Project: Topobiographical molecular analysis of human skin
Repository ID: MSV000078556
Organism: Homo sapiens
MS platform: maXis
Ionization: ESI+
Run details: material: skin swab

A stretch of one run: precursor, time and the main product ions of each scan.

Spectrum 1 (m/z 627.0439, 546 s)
173.1527 / 1000
117.0915 / 550
625.1217 / 550
231.1941 / 393
625.4636 / 393
243.1703 / 366
624.7985 / 319
619.4459 / 304
289.2379 / 293
298.7443 / 267
301.2155 / 256
299.2383 / 251
623.5146 / 251
327.7571 / 246
624.5615 / 246
283.2694 / 235
328.2561 / 235
115.1120 / 230
272.1958 / 230
330.2452 / 230
347.2781 / 230
270.2225 / 220
624.1375 / 209
269.7206 / 178
480.3860 / 173
487.3214 / 173
174.1525 / 162
312.2279 / 162

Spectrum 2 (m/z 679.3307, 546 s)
365.1361 / 1000
337.1039 / 561
663.4529 / 310
366.1373 / 301
283.2633 / 205
383.1400 / 182
664.4576 / 133
439.2006 / 115
338.1033 / 103
676.6018 / 86
677.6136 / 76
339.1089 / 65
440.2051 / 61
495.2648 / 51
665.4595 / 48
496.2687 / 44
384.1384 / 43
251.0461 / 42
608.4003 / 40
327.0789 / 38
662.6140 / 33
214.1544 / 30
333.3152 / 30
676.4916 / 30
137.1288 / 29
367.1396 / 29
335.1801 / 28
477.3756 / 28

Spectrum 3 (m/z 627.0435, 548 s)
624.7933 / 1000
173.1528 / 961
625.1281 / 915
625.4607 / 756
214.1548 / 716
115.1102 / 614
231.1939 / 546
233.1739 / 523
357.2831 / 517
327.7612 / 495
299.2411 / 443
174.1540 / 438
289.2371 / 404
301.2152 / 404
118.0946 / 369
330.2406 / 364
283.2655 / 318
117.0906 / 307
272.1957 / 301
347.2861 / 301
620.7731 / 296
623.4884 / 290
624.5454 / 290
133.0914 / 284
270.2314 / 279
619.4489 / 279
617.7955 / 273
269.7155 / 267

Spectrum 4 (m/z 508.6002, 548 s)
284.2895 / 1000
505.8648 / 638
423.7726 / 574
181.9464 / 489
311.2415 / 489
356.2878 / 489
105.0337 / 468
179.1092 / 468
339.1047 / 468
493.4339 / 468
471.4161 / 447
175.1005 / 425
253.1824 / 425
257.2674 / 425
283.1817 / 425
355.3165 / 404
408.3857 / 404
427.3205 / 404
465.3684 / 362
490.4615 / 362
256.2592 / 319
337.1054 / 319

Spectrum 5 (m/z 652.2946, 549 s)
337.1042 / 1000
338.1086 / 231
649.5235 / 49
339.1080 / 37
650.5327 / 31
648.9304 / 22

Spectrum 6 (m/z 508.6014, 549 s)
337.1048 / 1000
256.2647 / 420
284.2972 / 420
283.2570 / 329
130.1216 / 318
131.0873 / 307
239.1457 / 307
237.1543 / 284
269.2026 / 284
323.7400 / 284
305.2130 / 273
111.0828 / 261
310.3301 / 261
295.6873 / 250
338.1095 / 250
365.1276 / 250
491.4474 / 250
179.1007 / 239
152.9929 / 227
159.1102 / 227
352.9031 / 227
370.2291 / 227
449.7911 / 227
285.3009 / 216
466.4001 / 216
493.4135 / 216
243.9374 / 193
506.4145 / 193

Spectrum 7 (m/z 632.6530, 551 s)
283.2622 / 1000
115.1122 / 475
173.1536 / 369
269.7161 / 334
298.7401 / 216
347.2794 / 198
463.3611 / 193
284.2676 / 173
405.3181 / 161
117.0909 / 151
231.1936 / 151
270.2151 / 146
626.9783 / 138
175.1348 / 131
232.2038 / 126
433.3570 / 123
203.1619 / 103
407.3001 / 90
365.1416 / 88
349.2558 / 85
627.4803 / 85
281.2484 / 83
434.3594 / 83
212.1797 / 80
615.5623 / 80
630.5449 / 80
291.2134 / 75
185.1358 / 73

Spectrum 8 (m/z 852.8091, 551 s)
283.2633 / 1000
284.2652 / 336
349.2539 / 216
849.7321 / 201
851.1595 / 186
341.0189 / 179
385.8000 / 179
849.5441 / 179
173.1500 / 172
122.0583 / 164
405.2339 / 164
119.0826 / 157
167.1010 / 157
187.1432 / 157
217.0801 / 157
529.4006 / 157
724.0295 / 157
846.7589 / 157
95.0844 / 149
133.0869 / 149
467.3716 / 149
799.6478 / 149
808.0155 / 149
833.6932 / 149
843.3775 / 149
115.0704 / 142
175.1361 / 142
357.3059 / 142

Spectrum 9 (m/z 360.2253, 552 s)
163.0755 / 1000
105.0332 / 288
164.0779 / 159
106.0365 / 29
165.0807 / 28
271.0981 / 22

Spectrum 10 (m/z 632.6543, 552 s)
283.2627 / 1000
173.1525 / 260
284.2705 / 182
115.1116 / 178
231.1985 / 169
433.3518 / 149
214.1516 / 113
616.5523 / 100
626.9766 / 98
233.1731 / 93
289.2356 / 93
175.1296 / 84
281.2509 / 84
615.5489 / 84
407.2991 / 80
630.5618 / 80
299.2505 / 69
347.9270 / 69
405.3233 / 67
327.7652 / 64
347.2797 / 64
234.1784 / 62
269.7203 / 62
298.7416 / 62
337.1046 / 62
354.3203 / 62
185.1276 / 60
308.2414 / 60

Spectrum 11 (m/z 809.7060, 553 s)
283.2623 / 1000
365.1384 / 648
173.1523 / 625
117.0896 / 406
807.6848 / 336
231.2011 / 312
337.1084 / 305
807.2330 / 289
284.2679 / 273
233.1754 / 266
806.6415 / 266
185.1302 / 227
807.6400 / 211
163.1052 / 203
101.0617 / 188
179.1092 / 188
232.2047 / 188
255.2405 / 188
433.2513 / 188
111.0744 / 180
134.0910 / 180
177.1111 / 180
259.1715 / 180
600.3831 / 180
807.5089 / 180
123.1171 / 172
123.9413 / 172
311.2169 / 172

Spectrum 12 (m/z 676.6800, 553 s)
365.1347 / 1000
337.1023 / 610
283.2621 / 444
366.1372 / 265
338.1071 / 99
284.2654 / 72
663.4523 / 69
477.3640 / 65
241.2066 / 51
673.5020 / 50
297.2837 / 42
243.0987 / 40
269.2520 / 38
367.1398 / 38
495.2548 / 35
674.5884 / 31
569.3846 / 29
298.2811 / 28
577.9424 / 28
272.7053 / 27
141.1143 / 26
165.0995 / 26
415.3446 / 26
645.4551 / 26
179.1172 / 25
183.2198 / 25
229.1396 / 25
362.8950 / 25

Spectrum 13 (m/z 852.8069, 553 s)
283.2610 / 1000
284.2657 / 299
850.6806 / 205
849.7067 / 165
309.2767 / 122
281.2434 / 114
203.1042 / 106
109.1030 / 94
226.1187 / 94
371.0941 / 94
849.5284 / 91
848.7072 / 87
174.1533 / 83
213.1575 / 83
225.0466 / 83
315.8607 / 83
553.3350 / 83
115.1214 / 79
301.9012 / 79
650.4252 / 79
701.4904 / 79
765.5815 / 79
786.5611 / 79
851.1204 / 79
208.0245 / 75
231.1957 / 75
268.9905 / 75
325.2980 / 75

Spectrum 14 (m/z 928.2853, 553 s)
926.1991 / 1000
925.6920 / 953
926.7031 / 583
173.1539 / 339
117.0908 / 197
233.1746 / 169
924.0170 / 166
925.8631 / 122
231.1907 / 115
444.3593 / 105
924.6752 / 102
291.2151 / 95
113.0318 / 92
115.0702 / 92
924.7673 / 92
482.3621 / 88
350.2635 / 85
174.1556 / 81
175.1323 / 81
643.4109 / 81
716.9519 / 81
823.4875 / 81
99.9891 / 78
116.0813 / 78
167.1034 / 78
173.1223 / 78
176.1396 / 78
543.4083 / 78

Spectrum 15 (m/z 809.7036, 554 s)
283.2646 / 1000
117.0912 / 538
173.1513 / 455
801.0943 / 442
115.1113 / 385
365.1331 / 295
284.2637 / 276
808.0976 / 276
281.2423 / 269
175.1313 / 263
228.2015 / 256
366.1429 / 231
663.4613 / 231
807.6589 / 231
807.6078 / 205
231.1927 / 199
385.7997 / 192
255.2255 / 186
806.7171 / 179
807.5508 / 179
260.9319 / 173
465.3701 / 173
806.6514 / 173
808.0449 / 173
107.9575 / 167
125.0995 / 167
279.2279 / 167
160.1477 / 154

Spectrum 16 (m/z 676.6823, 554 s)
365.1357 / 1000
337.1037 / 418
283.2633 / 360
366.1377 / 254
674.5974 / 94
338.1084 / 77
284.2679 / 60
241.2126 / 54
439.2028 / 43
297.2757 / 42
663.4527 / 35
214.1428 / 24
282.8177 / 24
361.2308 / 24
398.3109 / 24
475.8210 / 23
267.9025 / 22
314.2091 / 22
255.2372 / 21
325.7537 / 21
477.3827 / 21
479.2361 / 21
295.7728 / 20
341.2610 / 20
447.9081 / 20
457.3156 / 20
657.4573 / 20
660.5870 / 20

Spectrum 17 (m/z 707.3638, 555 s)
365.1359 / 1000
366.1403 / 341
309.2798 / 112
703.6268 / 84
704.6358 / 74
367.1434 / 62
283.2627 / 61
269.2463 / 45
678.0084 / 45
193.1086 / 42
310.2780 / 40
467.3883 / 40
704.5963 / 40
705.4956 / 40
320.2115 / 37
269.7248 / 34
436.7764 / 34
705.5438 / 34
508.3319 / 33
705.0709 / 33
227.1828 / 32
261.7130 / 32
264.2667 / 32
283.0786 / 32
339.2402 / 32
495.2653 / 32
500.3347 / 32
676.7768 / 32

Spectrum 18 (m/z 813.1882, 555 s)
810.1173 / 1000
810.6171 / 931
809.6101 / 703
811.1092 / 275
811.6105 / 216
810.6962 / 204
173.1535 / 165
284.2622 / 147
115.1132 / 141
283.2664 / 141
487.3243 / 114
619.4449 / 108
425.3152 / 102
231.1928 / 93
801.0817 / 93
365.1378 / 90
185.1357 / 84
118.0904 / 81
810.0263 / 81
125.0262 / 78
226.1637 / 78
301.7147 / 78
499.3346 / 78
658.4825 / 78
387.2681 / 75
810.3206 / 75
495.4058 / 72
563.4036 / 72

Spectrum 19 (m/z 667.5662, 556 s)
664.5117 / 1000
665.0087 / 884
665.5145 / 474
655.9954 / 308
173.1503 / 271
666.0109 / 238
115.1112 / 195
663.5528 / 182
656.9979 / 156
353.0795 / 136
656.4985 / 126
443.8503 / 113
309.2796 / 109
337.1012 / 99
369.3230 / 96
665.4193 / 93
270.2181 / 89
599.4482 / 89
658.4468 / 89
295.1904 / 86
241.2182 / 83
427.3082 / 83
658.5029 / 83
325.1583 / 79
658.9722 / 79
664.8193 / 79
213.1141 / 76
214.1487 / 76

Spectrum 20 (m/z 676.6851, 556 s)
365.1354 / 1000
337.1035 / 626
283.2630 / 390
366.1387 / 203
284.2672 / 121
338.1071 / 80
674.5972 / 71
477.3788 / 53
241.2184 / 52
269.2502 / 36
242.2211 / 34
674.4601 / 33
478.3733 / 32
281.2560 / 31
309.2778 / 31
663.4540 / 30
289.2472 / 26
241.8592 / 25
673.9742 / 25
97.0996 / 24
185.1330 / 24
383.1329 / 24
505.3730 / 24
105.0727 / 23
373.2999 / 23
394.4039 / 23
228.1745 / 22
231.1304 / 22

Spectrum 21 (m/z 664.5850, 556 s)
173.1531 / 1000
656.4925 / 800
298.7405 / 752
655.9897 / 714
662.5358 / 695
657.0179 / 629
365.1376 / 619
662.1694 / 610
115.1105 / 562
231.1929 / 514
658.9730 / 476
269.2471 / 429
662.6023 / 429
656.1610 / 381
145.1261 / 324
657.5009 / 324
386.3141 / 314
661.4340 / 305
661.5208 / 305
157.1477 / 286
659.4839 / 286
291.2121 / 276
660.6058 / 276
301.2196 / 267
405.3380 / 267

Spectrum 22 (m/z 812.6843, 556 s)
810.1154 / 1000
809.6144 / 841
810.6151 / 446
231.1964 / 223
811.1177 / 217
173.1562 / 135
115.1133 / 129
808.6948 / 66
283.2652 / 65
233.1744 / 62
175.1317 / 55
270.2216 / 55
117.0900 / 54
284.2601 / 52
272.1961 / 51
801.6038 / 51
137.1080 / 49
801.0920 / 49
371.2325 / 45
174.1600 / 38
256.2213 / 38
405.3274 / 38
480.3734 / 38
808.5868 / 38
277.9240 / 37
783.4813 / 37
809.8823 / 35

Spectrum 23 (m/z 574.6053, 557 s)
283.2631 / 1000
227.2030 / 309
255.2331 / 309
337.1032 / 289
284.2715 / 279
269.2490 / 248
338.1047 / 201
365.1330 / 144
281.2452 / 128
261.1074 / 124
256.2366 / 121
557.5103 / 111
559.5208 / 111
285.2687 / 97
186.2277 / 87
262.1169 / 87
161.1004 / 81
393.3309 / 81
571.4271 / 81
270.2570 / 77
309.2805 / 77
329.3020 / 74
97.0644 / 70
129.0533 / 70
171.1347 / 70
228.2029 / 70
316.2923 / 70
551.4663 / 70

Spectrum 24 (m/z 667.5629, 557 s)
664.5092 / 1000
665.0112 / 939
665.5118 / 620
666.0130 / 299
173.1531 / 153
655.9898 / 144
656.4989 / 130
656.9990 / 125
115.1108 / 106
117.0894 / 92
231.1963 / 79
175.1311 / 65
665.4503 / 65
353.0773 / 62
658.4712 / 55
269.7252 / 51
289.2395 / 48
657.5023 / 44
658.9887 / 41
233.1701 / 37
621.4185 / 37
659.4744 / 37
665.9301 / 36
313.1951 / 35
429.3342 / 34
663.5549 / 31
664.7775 / 31
664.1584 / 30

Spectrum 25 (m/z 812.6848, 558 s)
810.1147 / 1000
809.6135 / 642
810.6198 / 413
811.1125 / 226
173.1542 / 175
499.3362 / 102
283.2663 / 97
117.0903 / 95
115.1109 / 83
231.1971 / 83
808.6945 / 71
175.1307 / 63
233.1790 / 62
801.1023 / 61
174.1544 / 44
429.2778 / 41
371.2515 / 40
118.0936 / 38
804.0795 / 38
349.2722 / 37
369.2663 / 36
485.3516 / 35
487.3129 / 35
802.0827 / 34
255.1532 / 31
801.2737 / 31
291.2151 / 30
423.3632 / 30

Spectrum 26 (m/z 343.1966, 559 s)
163.0742 / 1000
105.0331 / 503
341.2646 / 146
106.0377 / 139
309.2030 / 85
129.9900 / 78
164.0790 / 78
163.1077 / 68
313.2334 / 68
169.1194 / 65
205.0812 / 65
209.1559 / 65
243.0417 / 65
341.1271 / 51

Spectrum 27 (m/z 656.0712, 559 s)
309.2798 / 1000
310.2824 / 319
337.1051 / 308
338.1090 / 305
283.2597 / 264
173.1545 / 243
365.1355 / 219
307.2648 / 199
115.1107 / 188
385.8010 / 168
241.1907 / 164
357.2931 / 164
175.1339 / 158
327.7623 / 144
653.5089 / 140
345.2462 / 134
269.7197 / 130
654.5159 / 123
339.1104 / 110
412.3569 / 106
214.1543 / 103
367.2661 / 103
299.2346 / 99
379.2431 / 99
388.3109 / 99
115.0809 / 96
307.7469 / 96
481.8848 / 96

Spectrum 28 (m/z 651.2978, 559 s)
337.1053 / 1000
338.1080 / 194
649.5312 / 102
339.1137 / 39
115.1092 / 38
648.5396 / 38
405.3144 / 36
648.4445 / 35
255.2259 / 28
395.3717 / 27
647.5327 / 27
146.1024 / 26
125.0928 / 25
173.1576 / 25
183.1030 / 23
175.1136 / 22
569.8638 / 22
195.1336 / 22
217.1560 / 22
298.2502 / 22
137.1078 / 21
141.1165 / 21
166.1204 / 21
259.2387 / 21
337.9960 / 21

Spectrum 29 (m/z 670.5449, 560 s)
667.4885 / 1000
666.9877 / 955
667.9890 / 479
668.4851 / 192
173.1530 / 111
658.9720 / 94
115.1118 / 74
668.9826 / 63
243.1728 / 54
215.1646 / 42
174.1608 / 35
586.5104 / 35
185.1330 / 33
337.0991 / 30
429.2827 / 30
667.3881 / 30
618.4263 / 28
272.1944 / 26
353.0773 / 26
449.3697 / 26

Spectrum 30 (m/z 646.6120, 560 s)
337.1065 / 1000
644.5850 / 394
281.2416 / 275
253.2180 / 256
254.2163 / 148
283.2603 / 138
289.2541 / 118
297.2806 / 118
301.2212 / 111
422.3904 / 108
233.1732 / 102
307.1511 / 95
388.2682 / 95
243.0977 / 92
282.2459 / 92
643.4549 / 92
644.4889 / 92
347.2968 / 89
244.1654 / 85
310.2816 / 85
218.1476 / 82
272.1960 / 82
149.0639 / 79
359.7643 / 79
636.4633 / 79
96.9214 / 75
99.0411 / 75
117.0920 / 75

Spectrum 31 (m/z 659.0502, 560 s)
309.2787 / 1000
656.4973 / 580
655.9988 / 454
173.1535 / 280
269.7163 / 233
657.0095 / 221
657.4908 / 216
231.1994 / 207
298.7436 / 165
117.0932 / 157
656.5862 / 137
291.2248 / 129
307.2580 / 129
115.1122 / 115
356.7808 / 115
299.2368 / 112
327.7612 / 112
233.1720 / 109
251.1902 / 101
310.2796 / 98
426.2815 / 84
571.4080 / 84
655.5013 / 84
175.1295 / 81
199.7997 / 81
327.2592 / 81
330.2370 / 81
243.1749 / 78

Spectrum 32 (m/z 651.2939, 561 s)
337.1042 / 1000
338.1078 / 134
649.5371 / 130
649.4747 / 42
339.1096 / 29
173.1541 / 26
283.2621 / 24
379.2449 / 21

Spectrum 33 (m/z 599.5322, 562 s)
411.3605 / 1000
412.3622 / 260
295.1907 / 248
195.1013 / 126
261.1245 / 103
597.4360 / 91
365.1345 / 74
327.2789 / 68
296.1936 / 56
393.3580 / 56
281.2482 / 54
133.0863 / 52
253.2171 / 52
313.2744 / 52
107.0871 / 50
143.1137 / 50
144.0906 / 50
145.0984 / 50
337.1084 / 50
171.1137 / 48
252.0762 / 48
263.2295 / 48
588.4675 / 48
121.1001 / 45
157.0990 / 45
241.1564 / 45
530.5214 / 45
583.4476 / 45

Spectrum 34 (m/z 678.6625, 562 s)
365.1353 / 1000
337.1043 / 646
366.1389 / 256
283.2635 / 191
676.6064 / 157
338.1075 / 126
255.2315 / 93
284.2650 / 73
256.2391 / 50
663.4568 / 43
367.1387 / 33
675.5180 / 32
281.2482 / 32
339.1105 / 29
383.1412 / 25
659.5767 / 24
676.4683 / 24
269.2449 / 23
285.2605 / 22
299.2709 / 22
531.4790 / 22
123.0839 / 21
270.7183 / 21
364.7973 / 20
405.3575 / 20
660.5809 / 20

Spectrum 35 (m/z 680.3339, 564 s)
365.1345 / 1000
337.1040 / 463
366.1390 / 280
283.2634 / 101
338.1061 / 93
678.5813 / 58
284.2652 / 54
677.6033 / 31
243.0975 / 30
678.5335 / 30
255.2342 / 29
663.4399 / 25
678.0020 / 25
367.1378 / 23
199.1679 / 22

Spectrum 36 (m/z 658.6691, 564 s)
309.2775 / 1000
310.2790 / 247
185.1328 / 226
115.1129 / 201
117.0888 / 158
641.4918 / 154
269.7177 / 143
641.5621 / 143
281.2517 / 140
625.5364 / 129
231.1947 / 122
441.3632 / 122
459.3764 / 122
656.5115 / 122
174.1650 / 118
457.3537 / 100
244.1620 / 97
348.2774 / 97
284.2740 / 90
392.8279 / 90
574.4830 / 90
214.1485 / 86
243.1768 / 86
301.2105 / 86
309.3185 / 86
411.3602 / 86
553.2880 / 86
617.5031 / 86

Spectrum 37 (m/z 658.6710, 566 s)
309.2785 / 1000
310.2808 / 177
656.4904 / 171
281.2452 / 152
642.5770 / 114
644.5516 / 109
267.2342 / 103
319.1806 / 103
99.0431 / 101
641.5717 / 92
206.1134 / 84
280.8551 / 82
459.3720 / 76
514.7131 / 76
255.1637 / 73
301.2177 / 73
125.0595 / 68
242.1314 / 68
327.7646 / 68
183.2091 / 65
269.7197 / 65
154.0523 / 62
303.7317 / 62
307.2589 / 62
375.1925 / 62
438.3029 / 62
115.1101 / 60
209.1848 / 60

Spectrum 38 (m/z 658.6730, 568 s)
309.2780 / 1000
310.2823 / 345
309.3249 / 191
641.5628 / 184
283.2638 / 177
307.2568 / 154
459.3638 / 150
365.1424 / 147
311.2878 / 143
256.2321 / 140
333.2901 / 140
656.9759 / 113
232.0625 / 102
141.1133 / 96
301.2178 / 96
387.3403 / 96
205.2124 / 92
170.1295 / 89
241.2030 / 89
271.2554 / 89
308.2393 / 89
126.0957 / 82
267.2345 / 82
243.1753 / 78
274.2765 / 78
438.3405 / 78
626.5302 / 78
641.4603 / 78

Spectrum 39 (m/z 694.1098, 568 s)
255.2324 / 1000
692.5956 / 578
691.5313 / 509
692.5251 / 440
231.1910 / 388
115.1109 / 345
173.1538 / 319
256.2394 / 310
685.0055 / 302
691.5891 / 302
381.1138 / 284
289.2354 / 276
353.0762 / 276
283.2643 / 259
690.5460 / 259
485.3541 / 250
232.1958 / 241
309.2748 / 241
687.0160 / 233
691.0363 / 233
178.1580 / 224
297.2840 / 224
690.6299 / 224
185.1357 / 216
249.1429 / 216
91.1039 / 207
97.0977 / 207
267.1287 / 207

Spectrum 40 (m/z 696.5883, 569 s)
693.5318 / 1000
694.0280 / 631
694.5353 / 330
685.0203 / 188
695.0294 / 188
283.2611 / 157
233.1786 / 127
694.9876 / 116
381.1042 / 107
365.1350 / 103
175.1338 / 100
686.0128 / 85
117.0911 / 81
231.1938 / 81
694.6181 / 74
173.1554 / 72
309.2817 / 70
692.6103 / 68
560.7408 / 65
269.7133 / 61
359.2154 / 61
133.0869 / 59
255.2299 / 59
256.2307 / 59
146.1123 / 57
233.1209 / 57
259.2039 / 57
290.2324 / 57

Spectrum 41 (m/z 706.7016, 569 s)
365.1361 / 1000
366.1377 / 199
283.2643 / 118
309.2788 / 105
703.6302 / 58
284.2693 / 50
704.6219 / 48
310.2794 / 44
255.2301 / 33
367.1445 / 31
703.5594 / 29
243.0995 / 28
702.6202 / 27
702.8391 / 25
704.0308 / 24
175.1467 / 24
281.2507 / 24
267.2361 / 22
269.2494 / 21
704.5156 / 20

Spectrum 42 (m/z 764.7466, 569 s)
283.2644 / 1000
762.6729 / 269
761.5668 / 148
284.2675 / 128
95.0863 / 125
325.2196 / 117
308.2708 / 113
426.8279 / 109
121.1024 / 97
389.3152 / 93
115.0747 / 89
359.2292 / 89
638.4385 / 89
147.0776 / 86
270.2446 / 86
343.2625 / 86
645.4308 / 86
724.2278 / 86
210.8851 / 82
355.0583 / 82
689.6872 / 82
760.5916 / 82
105.0725 / 78
117.0883 / 78
327.2019 / 78
337.1015 / 78
365.1960 / 78
387.2270 / 78

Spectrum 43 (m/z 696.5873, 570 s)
694.0306 / 1000
693.5295 / 936
694.5331 / 504
695.0339 / 215
173.1531 / 160
115.1107 / 140
685.5216 / 76
117.0892 / 75
309.2783 / 75
685.0190 / 75
174.1549 / 56
281.2413 / 49
679.4335 / 49
231.1946 / 48
115.0769 / 46
327.7547 / 44
688.0012 / 44
694.4109 / 44
175.1355 / 40
694.8578 / 40
255.2324 / 39
256.2386 / 39
289.2352 / 39
429.2794 / 39
601.4245 / 39
692.9783 / 39
269.7229 / 38
283.2650 / 37

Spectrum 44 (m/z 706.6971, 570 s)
365.1373 / 1000
366.1394 / 304
283.2632 / 182
227.1978 / 123
704.6159 / 101
309.2797 / 90
310.2828 / 87
284.2680 / 77
703.6328 / 73
702.6370 / 57
163.0741 / 44
367.1443 / 43
447.3200 / 41
269.2490 / 40
255.2279 / 37
623.4510 / 33
663.4540 / 32
267.2337 / 31
345.2475 / 31
646.0274 / 31
384.1463 / 30
388.2843 / 29
703.9005 / 29
273.1912 / 28
119.0870 / 27
257.2455 / 27
344.2470 / 27
140.0832 / 25

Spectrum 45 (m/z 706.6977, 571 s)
365.1353 / 1000
283.2635 / 224
366.1368 / 183
309.2831 / 163
310.2838 / 143
227.1987 / 129
703.6265 / 108
255.2340 / 94
367.1443 / 78
289.2334 / 60
704.6278 / 60
284.2647 / 57
704.5085 / 51
173.1530 / 39
465.3365 / 39
422.2767 / 34
323.2793 / 33
505.3383 / 33
704.8453 / 33
115.0343 / 32
214.1549 / 32
343.9226 / 32
384.3569 / 32
702.6181 / 32
302.2129 / 31
703.5351 / 31
704.1708 / 31
157.1030 / 30

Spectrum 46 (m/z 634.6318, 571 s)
283.2630 / 1000
255.2327 / 532
632.5795 / 315
284.2649 / 267
256.2361 / 257
433.3504 / 179
227.1994 / 139
241.2231 / 107
365.1467 / 94
615.5548 / 94
425.3303 / 80
133.1054 / 75
629.5128 / 75
436.3078 / 72
467.8063 / 72
210.1151 / 70
381.2525 / 70
152.0356 / 67
258.2511 / 67
321.1058 / 67
107.0692 / 64
199.1682 / 64
265.1472 / 64
272.2555 / 64
301.2700 / 64
309.1760 / 64
337.2151 / 64
434.3670 / 64

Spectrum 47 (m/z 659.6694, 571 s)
309.2791 / 1000
459.3693 / 146
310.2819 / 135
311.2954 / 135
641.5707 / 118
317.1667 / 91
307.2618 / 82
281.2462 / 74
173.1602 / 72
590.4741 / 72
657.9802 / 72
657.4541 / 68
594.4312 / 66
269.2481 / 59
643.5823 / 59
657.5188 / 59
229.2033 / 57
582.4169 / 57
111.0579 / 53
227.2029 / 53
282.9387 / 53
597.8926 / 53
117.0945 / 51
199.1485 / 51
284.2642 / 51
177.1136 / 49
227.1310 / 49
269.7188 / 49

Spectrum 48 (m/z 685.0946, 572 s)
682.6331 / 1000
233.1781 / 624
173.1543 / 588
683.5082 / 588
366.1368 / 564
231.1926 / 558
681.5206 / 473
367.1460 / 430
269.7192 / 418
682.8385 / 382
681.5595 / 364
243.1791 / 303
339.1089 / 297
327.7586 / 279
117.0911 / 273
347.2827 / 273
272.1960 / 267
299.2436 / 261
338.0988 / 261
423.8326 / 261
301.2185 / 249
356.7825 / 249
683.0209 / 243
683.4373 / 243
365.1328 / 230
405.3115 / 218
115.1124 / 212
289.2364 / 206

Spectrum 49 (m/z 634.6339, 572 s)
283.2635 / 1000
255.2310 / 689
632.5778 / 411
433.3519 / 214
227.2010 / 165
309.2769 / 138
284.2649 / 135
285.2744 / 80
199.1691 / 79
183.2104 / 78
631.4941 / 68
615.5604 / 65
617.5471 / 65
434.3511 / 63
175.1338 / 60
256.2314 / 55
281.2498 / 52
616.5601 / 52
257.2453 / 49
173.1533 / 46
632.5048 / 46
310.2843 / 45
631.9833 / 42
273.1943 / 40
188.1074 / 39
257.1943 / 39
631.5428 / 39
335.2169 / 37

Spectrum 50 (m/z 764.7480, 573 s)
283.2641 / 1000
762.6688 / 401
284.2647 / 292
307.2670 / 179
281.2491 / 128
214.1575 / 113
285.2708 / 109
762.5551 / 106
247.8233 / 95
308.2689 / 95
388.8051 / 95
233.1732 / 91
352.2126 / 91
123.0863 / 88
760.8726 / 88
122.1000 / 84
324.2949 / 84
721.4955 / 84
751.5775 / 84
269.2419 / 80
435.8172 / 80
746.6796 / 80
109.1030 / 77
173.1564 / 77
186.1245 / 77
672.9496 / 77
698.9859 / 77
762.3377 / 77

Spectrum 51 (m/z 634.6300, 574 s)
283.2623 / 1000
632.5829 / 396
284.2660 / 300
255.2327 / 172
227.1993 / 128
433.3560 / 111
309.2804 / 101
631.5105 / 82
297.2786 / 80
303.2329 / 70
434.3476 / 70
271.2652 / 68
281.2595 / 68
328.7717 / 65
117.0926 / 60
143.1019 / 60
196.0208 / 60
342.2757 / 60
580.4790 / 60
199.1622 / 58
349.1780 / 58
546.8532 / 58
141.1157 / 56
200.1716 / 56
327.2736 / 56
616.5490 / 56
291.2046 / 53
315.2816 / 53
